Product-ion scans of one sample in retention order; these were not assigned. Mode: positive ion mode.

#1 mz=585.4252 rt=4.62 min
strong (>30%): 288.1982 298.2207
medium (5-30%): 296.2049 297.2103 299.2215 300.1982
weak (<5%): 160.0696 270.1830 289.1913 301.2060

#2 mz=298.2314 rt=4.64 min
strong (>30%): 159.0713 172.0792
medium (5-30%): 145.0549 160.0745 173.0841 184.0772 186.0941 198.0945 296.2023
weak (<5%): 185.0861

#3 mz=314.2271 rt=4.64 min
strong (>30%): 159.0707 172.0785 184.0780
medium (5-30%): 144.0478 146.0607 158.0641 160.0776 162.0567 173.0815 174.0602 175.0632 176.0729 183.0731 185.0828 186.0924 188.0728 196.0802 198.0956 199.0990 200.1045 202.0881 210.0922 212.1105 216.1063 224.1086 225.0435 226.1254 230.1179 296.2034 312.2007
weak (<5%): 130.0697

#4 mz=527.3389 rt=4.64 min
strong (>30%): 211.1339 288.1963 357.1934 381.2618 382.2683
medium (5-30%): 169.0545 187.0624 195.0972 212.1375 229.1574 239.0909 246.0734 272.1666 286.1747 310.1970 331.1905 349.1754 363.2494 379.2754 380.7789 397.2769 466.1754

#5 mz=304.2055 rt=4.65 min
strong (>30%): 175.0664 302.2136
medium (5-30%): 95.0484 144.0493 147.0715 148.0392 158.0679 159.0750 162.0594 172.0743 178.0551 186.0926 188.0773 191.0565 196.0777 199.0904 202.0763 204.0661 214.0871 215.1280 258.2075 260.1571 301.2079
weak (<5%): 160.0673 203.0556 286.1913

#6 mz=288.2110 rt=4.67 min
strong (>30%): 175.0664 286.1856
medium (5-30%): 146.0631 147.0702 176.0703 186.0579 188.0724 189.0791
weak (<5%): 159.0695 187.0602

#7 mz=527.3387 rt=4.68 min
strong (>30%): 211.1339 357.1877 381.2641
medium (5-30%): 129.0621 169.0507 187.0590 203.0468 210.0726 213.1509 239.0935 255.7658 286.2207 288.1980 301.1766 305.1385 314.2123 358.1755 371.0784 372.9716 382.2723
weak (<5%): 358.4144

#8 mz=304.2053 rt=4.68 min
strong (>30%): 159.0735 175.0649 188.0737 302.2104
medium (5-30%): 107.0895 146.0638 147.0725 160.0778 160.9701 162.0596 172.0763 173.0929 174.0552 176.0764 177.0616 178.0553 179.0688 180.0447 186.0998 191.0581 195.0440 200.0807 202.0863 203.0939 204.0653 209.0711 214.0870 217.0677 244.1478 263.0233 297.7134

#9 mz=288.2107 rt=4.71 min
strong (>30%): 175.0671 186.0589 286.1869
medium (5-30%): 146.0635 147.0701 176.0685 187.0610 188.0738 189.0799
weak (<5%): 159.0723 174.0580 202.0902

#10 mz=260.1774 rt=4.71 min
strong (>30%): 146.0605 175.0628 176.0665 186.0584 188.0739
medium (5-30%): 93.0583 105.0416 120.0440 133.0580 147.0712 154.0631 158.0682 159.0634 172.0764 189.0713 190.0856 197.0969 202.0763 247.1248
weak (<5%): 200.1082

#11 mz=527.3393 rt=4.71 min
strong (>30%): 211.1336 239.0920 357.1909 381.2624
medium (5-30%): 95.0921 98.9710 120.0440 146.0993 171.0778 187.0628 207.0261 212.1207 233.1503 235.9812 240.1007 267.1641 269.3145 270.2115 280.3027 288.1986 301.1216 303.1823 312.2047 314.2198 319.2148 329.1445 339.1844 357.3421 358.1926 382.2654 383.2646 400.2126

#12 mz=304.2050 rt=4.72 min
strong (>30%): 175.0651 302.2147
medium (5-30%): 146.0654 147.0681 153.1310 159.0729 160.0689 162.0576 172.0803 173.0812 174.0612 176.0703 178.0469 186.0929 188.0795 189.0732 191.0645 198.0914 199.0974 200.0699 202.0874 203.1014 211.1180 214.1199 215.1003 217.1103 227.1073 245.1231 256.1637 287.1739
weak (<5%): 158.0682 170.7913 242.1527 268.9799 270.1520 301.1980

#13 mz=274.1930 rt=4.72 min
strong (>30%): 159.0726 175.0630 186.0601 272.2018
medium (5-30%): 104.0510 118.0620 126.9421 143.0721 145.0535 146.0691 160.0910 162.0678 172.0848 173.0842 174.0805 176.0539 188.0753 201.0899 202.0576

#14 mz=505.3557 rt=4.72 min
strong (>30%): 135.1181 153.1296 171.1405
medium (5-30%): 95.0921 109.1041 115.0755 154.1312 172.1415 277.1848 281.1784 305.1944 502.1720
weak (<5%): 83.0853 93.0689 98.0673 111.1172 129.1051 183.1001 208.0545 319.2148 319.9976 406.3051

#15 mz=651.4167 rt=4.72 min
strong (>30%): 135.1192 153.1284 171.1404
medium (5-30%): 81.0701 85.0321 97.0600 111.0366 111.1239 128.0576 129.0585 130.0560 135.0624 136.1219 139.1126 153.0600 157.0521 172.1412 175.0742 189.1515 190.1527 199.1693 230.1140 239.0942 241.0803 257.1040 275.1179 289.0130 293.1234 323.2703
weak (<5%): 124.0504 171.0595 221.0962 231.0916 274.1850 307.0233 365.1842

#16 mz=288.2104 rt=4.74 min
strong (>30%): 175.0678 186.0595 188.0738 286.1873
medium (5-30%): 146.0635 147.0707 174.0582 176.0704 187.0629 189.0802 202.0896
weak (<5%): 200.0754

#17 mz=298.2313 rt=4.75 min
strong (>30%): 159.0721 172.0800
medium (5-30%): 160.0757 173.0855 184.0792 186.0939 198.0942 296.2051

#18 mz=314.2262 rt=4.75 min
strong (>30%): 159.0716 172.0789 175.0663 184.0794
medium (5-30%): 130.0698 132.0734 144.0483 146.0619 147.0720 158.0626 160.0757 162.0577 173.0796 174.0591 176.0768 183.0722 185.0858 186.0901 188.0746 196.0767 198.0945 199.0997 200.1034 202.0931 210.0942 211.1049 212.1082 216.1059 296.2036 312.2036
weak (<5%): 154.0634 171.0707 224.1103 226.1195 294.1900

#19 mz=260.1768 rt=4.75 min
strong (>30%): 175.0663 176.0730 258.1490
medium (5-30%): 104.0513 130.0709 131.0686 134.0627 146.0636 147.0703 159.0718 162.0600 186.0584 187.0631 188.0621 189.0823 190.0828 200.0703

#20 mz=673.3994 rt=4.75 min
strong (>30%): 169.0486 315.1046 333.1183 381.2579 503.2467 527.3208
medium (5-30%): 129.0697 161.0474 172.1688 182.9970 197.0525 197.1510 211.1277 212.1384 253.1129 286.1772 288.1990 297.1646 298.2203 299.1566 305.0391 317.1241 372.1730 382.2634 399.1558 409.1889 427.2408 504.2606 528.3112 529.3258 531.2339

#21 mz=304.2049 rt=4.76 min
strong (>30%): 175.0642 302.2149
medium (5-30%): 92.0651 120.0792 135.1201 146.0611 147.0688 158.0605 159.0687 161.0797 162.0519 174.0556 176.0712 177.0743 186.0944 188.0712 189.0855 190.0828 198.1008 199.0618 200.0703 202.0816 202.1492 203.0971 214.0830 215.0821 216.1022 216.1678 228.1315 230.1242 285.1905 300.2269 301.2244

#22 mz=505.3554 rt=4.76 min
strong (>30%): 135.1198 153.1321 171.1402
medium (5-30%): 97.0665 111.1187 112.1208 288.1935 376.9964
weak (<5%): 81.0703 85.0255 115.0826 418.6681 503.3593

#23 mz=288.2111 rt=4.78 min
strong (>30%): 175.0674
medium (5-30%): 146.0635 147.0717 176.0697 186.0590 188.0749 189.0793 286.1873

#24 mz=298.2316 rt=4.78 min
strong (>30%): 159.0711 172.0798
medium (5-30%): 160.0754 173.0855 184.0798 185.0870 186.0950 198.0924 210.0928 296.2046
weak (<5%): 145.0553 158.0648 199.1011

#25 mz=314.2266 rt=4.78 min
strong (>30%): 159.0704 172.0789 175.0668
medium (5-30%): 144.0464 146.0621 158.0621 160.0774 162.0584 173.0828 174.0603 176.0710 183.0713 184.0794 186.0938 188.0753 198.0933 202.0910 210.0938 212.1091 216.1052 230.1196 296.2048
weak (<5%): 171.0701 185.0837 196.0764 200.1107 297.2106 312.2287

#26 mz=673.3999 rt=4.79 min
strong (>30%): 315.1055 381.2648 503.2432
medium (5-30%): 85.0195 129.0623 153.1233 211.1302 274.9928 289.2083 293.0691 295.2117 305.2169 316.1092 329.1300 330.0325 333.1251 342.3734 343.1168 357.2029 367.0749 379.2393 382.2699 389.2521 423.3034 443.2094 504.2886 505.2481 527.3127 528.3248 529.3252 593.9331 611.1901
weak (<5%): 240.1907

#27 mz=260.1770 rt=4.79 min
strong (>30%): 146.0664 175.0644 176.0711
medium (5-30%): 147.0716 159.0635 160.0823 162.0680 177.0704 186.0550 188.0714 189.0821 200.0791 225.9180 258.1468

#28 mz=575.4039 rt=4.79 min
strong (>30%): 288.1993
medium (5-30%): 286.1840 289.2016

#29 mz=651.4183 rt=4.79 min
strong (>30%): 153.1315 171.1406
medium (5-30%): 111.0485 115.0825 129.0566 135.1213 147.0683 153.0569 154.1345 159.0716 171.0728 172.1457 189.1489 201.0803 239.0961 257.1053 293.1275
weak (<5%): 85.0333 97.0664 111.1240 294.1338

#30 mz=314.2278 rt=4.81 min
strong (>30%): 159.0708 172.0785 175.0650
medium (5-30%): 146.0610 158.0625 160.0754 162.0565 173.0809 174.0593 176.0730 183.0716 184.0781 185.0844 188.0728 196.0784 198.0946 199.0990 200.1039 202.0892 210.0921 212.1084 216.1024 226.1237 296.2021 312.2320
weak (<5%): 144.0484 186.0909 189.0786

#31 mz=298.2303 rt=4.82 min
strong (>30%): 159.0703 172.0784 175.0670 296.2059
medium (5-30%): 160.0774 174.0580 182.1007 183.0711 184.0784 185.0851 186.0928 188.0748 196.0785 198.0934 200.0744 210.0942 211.0983 212.1064 224.1126 228.1055
weak (<5%): 145.0553 158.0616 176.0742 197.0906

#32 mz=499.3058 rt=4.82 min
strong (>30%): 183.1003 329.1626 353.2310
medium (5-30%): 111.0431 163.1566 184.0949 187.0681 196.0777 201.1076 205.0405 222.0351 242.0705 265.1360 288.1984 292.7629 314.2232 315.2409 330.1601 354.2317 356.8813 357.1919 358.2015

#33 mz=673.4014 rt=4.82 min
strong (>30%): 315.1051 381.2611 527.3246
medium (5-30%): 97.0724 146.0606 153.1333 169.0462 179.0686 195.0705 201.0172 203.0375 203.1011 211.1298 245.1046 269.1049 274.1848 283.1372 288.1902 302.7934 315.7844 316.1093 316.3146 322.9260 333.1137 349.1320 357.1835 358.1857 373.1559 382.2704 423.2566 501.2146 503.2498 517.4689 519.1812 528.3152 561.2760

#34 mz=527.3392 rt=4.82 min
strong (>30%): 211.1368 357.1892 381.2672
medium (5-30%): 85.0369 96.0952 176.0790 191.0411 193.1258 212.1369 260.1640 288.1896 314.2232 324.2216 340.0295 358.1931 380.2691 382.2719 443.1277

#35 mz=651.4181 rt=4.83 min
strong (>30%): 153.1297 171.1410
medium (5-30%): 85.0310 109.1039 135.1208 154.1324 171.0683 172.1435 189.1525 239.0950 275.1108
weak (<5%): 136.1216 147.0684 153.0630 201.0805 213.0771 293.1284

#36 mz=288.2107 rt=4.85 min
strong (>30%): 175.0661 186.0585 286.1851
medium (5-30%): 146.0637 147.0702 176.0704 187.0596 188.0731 189.0766 202.0888
weak (<5%): 200.0755

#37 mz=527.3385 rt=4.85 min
strong (>30%): 211.1366 357.1878 381.2611
medium (5-30%): 153.1309 161.1278 169.0428 187.0573 188.0752 216.0922 239.0794 242.1535 243.1230 260.1633 261.1041 261.1762 271.1164 286.1849 287.1952 308.0066 314.2122 342.2549 358.1897 359.1971 371.2257 376.1418 379.2431 382.2758 384.2448

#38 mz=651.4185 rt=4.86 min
strong (>30%): 153.1287 171.1415
medium (5-30%): 85.0311 97.0656 129.0641 135.1180 153.0564 154.1274 171.0694 172.1442 189.1492 239.0919 257.1061 293.1226
weak (<5%): 83.0910 93.0705 115.0754 201.0832 275.1102 276.1244

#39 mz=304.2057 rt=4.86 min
strong (>30%): 159.0712 175.0623 302.2161
medium (5-30%): 143.0567 146.0684 147.0751 158.0708 160.0752 162.0599 172.0775 176.0781 186.0919 188.0723 202.0931 203.0922 301.2335
weak (<5%): 214.0878 229.1480

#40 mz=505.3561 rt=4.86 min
strong (>30%): 153.1302 171.1416
medium (5-30%): 109.1040 135.1207 136.1217 154.1309
weak (<5%): 172.1432 287.1736 353.2250 424.2148

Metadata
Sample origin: Pseudomonas aeruginosa
Mass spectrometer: microTOF LC
This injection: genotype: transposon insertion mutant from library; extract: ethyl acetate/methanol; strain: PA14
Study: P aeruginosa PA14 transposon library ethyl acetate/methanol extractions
